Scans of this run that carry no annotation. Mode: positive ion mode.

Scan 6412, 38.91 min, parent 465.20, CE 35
[334.27,6]
[343.23,5]
[360.16,100]
[447.18,10]

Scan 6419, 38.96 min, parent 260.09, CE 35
[200.06,22]
[215.99,100]
[242.03,11]

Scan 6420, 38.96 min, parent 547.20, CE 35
[230.05,16]
[385.17,100]
[457.18,13]
[487.28,16]
[529.26,8]

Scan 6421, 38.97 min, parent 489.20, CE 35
[165.01,35]
[228.24,11]
[229.11,21]
[268.05,10]
[285.10,48]
[291.15,19]
[309.05,39]
[324.19,38]
[327.22,78]
[342.17,11]
[360.45,11]
[388.28,10]
[408.29,25]
[449.33,11]
[452.95,37]
[453.81,17]
[459.76,20]
[471.14,100]

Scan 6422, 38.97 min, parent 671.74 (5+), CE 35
[432.37,12]
[613.10,8]
[642.30,9]
[644.10,9]
[653.09,12]
[660.86,56]
[700.42,13]
[770.25,24]
[781.14,10]
[793.45,8]
[800.41,23]
[804.94,29]
[809.43,100]
[818.95,24]
[819.61,7]
[825.02,32]
[863.42,7]
[879.19,10]

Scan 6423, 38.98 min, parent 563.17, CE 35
[369.29,6]
[400.49,8]
[401.15,100]
[473.19,5]
[536.06,4]
[538.23,7]
[544.29,12]
[545.31,15]
[553.50,9]
[554.33,5]

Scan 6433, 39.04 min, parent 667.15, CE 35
[425.14,7]
[443.13,51]
[461.11,4]
[529.10,5]
[577.19,14]
[583.25,5]
[601.15,9]
[613.10,39]
[631.12,67]
[649.08,100]

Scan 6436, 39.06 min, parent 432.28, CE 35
[415.17,100]

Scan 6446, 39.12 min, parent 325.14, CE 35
[191.03,13]
[268.12,13]
[307.12,100]

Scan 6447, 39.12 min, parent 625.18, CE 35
[317.09,25]
[463.22,6]
[479.06,100]

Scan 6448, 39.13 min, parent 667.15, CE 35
[425.17,8]
[443.09,52]
[461.02,5]
[529.22,4]
[577.17,14]
[583.18,6]
[601.12,11]
[613.16,36]
[631.14,65]
[649.12,100]

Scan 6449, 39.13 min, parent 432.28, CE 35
[207.02,5]
[225.00,4]
[415.21,100]

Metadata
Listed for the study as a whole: Daucus carota, Capsicum annuum, Malus pumila, Brassica oleracea var. italica
Acquired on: LTQ-FT (Thermo Fisher Scientific)
Run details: isolate: KDRI2022_SE62_KP009; tissue: fruit; organism: Capsicum annuum
Title: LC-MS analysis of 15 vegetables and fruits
